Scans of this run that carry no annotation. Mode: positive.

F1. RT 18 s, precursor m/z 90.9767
    90.9769	46
    88.0234	23
    84.0116	51
    82.0141	23
    81.0334	100
    80.0347	34
    79.0181	52
    78.0278	4

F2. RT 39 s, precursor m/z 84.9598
    85.0763	29
    85.0652	9
    85.0475	29
    85.0398	28
    85.0285	16
    84.9599	100

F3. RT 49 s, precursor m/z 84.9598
    85.0762	21
    85.0650	7
    85.0476	31
    85.0399	21
    85.0287	17
    84.9598	100

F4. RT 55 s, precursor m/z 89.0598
    87.0044	100

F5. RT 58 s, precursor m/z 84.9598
    85.0841	3
    85.0763	15
    85.0649	6
    85.0475	18
    85.0399	15
    85.0288	10
    84.9599	100

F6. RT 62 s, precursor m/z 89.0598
    87.0042	100

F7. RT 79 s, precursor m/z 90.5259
    88.0233	48
    79.0181	100

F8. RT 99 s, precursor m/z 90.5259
    88.0232	40
    79.0181	100

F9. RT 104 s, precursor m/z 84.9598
    85.0763	24
    85.0480	17
    85.0398	19
    85.0285	14
    84.9599	100

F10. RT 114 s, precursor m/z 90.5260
    88.0231	46
    79.0181	100

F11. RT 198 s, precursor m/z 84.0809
    84.0810	100
    75.3460	5

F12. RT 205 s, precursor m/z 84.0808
    84.0809	38
    84.0555	16
    84.0445	100

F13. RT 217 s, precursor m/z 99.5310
    83.0858	97
    82.0654	100

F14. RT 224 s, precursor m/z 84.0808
    84.1131	2
    84.0810	30
    84.0446	100

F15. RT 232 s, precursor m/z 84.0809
    84.0809	100
    80.9917	6

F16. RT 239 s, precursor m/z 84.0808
    84.0809	100
    79.6395	5

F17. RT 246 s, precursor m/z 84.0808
    84.0809	42
    84.0445	100
    83.9187	2

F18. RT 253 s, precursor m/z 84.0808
    84.0808	100
    75.0413	7

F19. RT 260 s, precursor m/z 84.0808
    84.0809	43
    84.0556	19
    84.0445	100

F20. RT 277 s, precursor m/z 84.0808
    84.0809	50
    84.0558	18
    84.0445	100

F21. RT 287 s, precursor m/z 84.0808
    84.0808	100
    82.5397	7

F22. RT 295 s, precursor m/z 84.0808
    84.0809	54
    84.0558	20
    84.0445	100

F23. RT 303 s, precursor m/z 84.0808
    84.0808	50
    84.0557	19
    84.0445	100
    83.9016	4

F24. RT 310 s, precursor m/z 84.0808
    84.0809	100
    81.4378	6

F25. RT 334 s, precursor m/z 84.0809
    84.0810	39
    84.0558	18
    84.0446	100

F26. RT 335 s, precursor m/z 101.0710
    101.0710	100
    79.9181	5

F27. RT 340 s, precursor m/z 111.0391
    97.0097	64
    94.0289	74
    88.0043	100
    83.0606	12

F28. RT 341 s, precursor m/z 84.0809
    84.0809	100
    76.9064	9

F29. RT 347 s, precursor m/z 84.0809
    84.0810	27
    84.0558	17
    84.0446	100

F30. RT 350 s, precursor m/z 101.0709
    101.0711	100
    83.1499	4

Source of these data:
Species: Homo sapiens
Instrument: Q Exactive
Sample: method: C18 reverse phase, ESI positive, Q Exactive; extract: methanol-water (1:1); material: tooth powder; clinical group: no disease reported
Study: phase2 1000 teeth
